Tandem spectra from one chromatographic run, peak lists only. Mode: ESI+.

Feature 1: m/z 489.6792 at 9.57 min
x 489.678; ab 100
x 333.112; ab 60
x 342.118; ab 53
x 328.102; ab 44
x 319.097; ab 40
x 268.097; ab 26
x 314.086; ab 17
x 305.081; ab 16
x 370.097; ab 4

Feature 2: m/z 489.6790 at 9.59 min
x 489.678; ab 100
x 333.112; ab 69
x 342.118; ab 64
x 328.103; ab 50
x 319.097; ab 48
x 268.097; ab 31
x 314.087; ab 21
x 305.080; ab 18
x 370.097; ab 7
x 240.070; ab 1

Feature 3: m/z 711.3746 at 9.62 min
x 398.241; ab 100
x 399.245; ab 23
x 336.120; ab 12

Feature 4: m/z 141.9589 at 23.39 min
x 141.959; ab 100
x 113.964; ab 79
x 122.965; ab 24
x 132.004; ab 17

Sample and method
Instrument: impact II
Material: test mix of amitriptyline, sulfamethazine, sulfamethizole, sulfachloropyridazine, sulfadimethoxine, coumarin-314
Run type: standard
Title: Burkholderia trimethoprim SCFM2vsLB
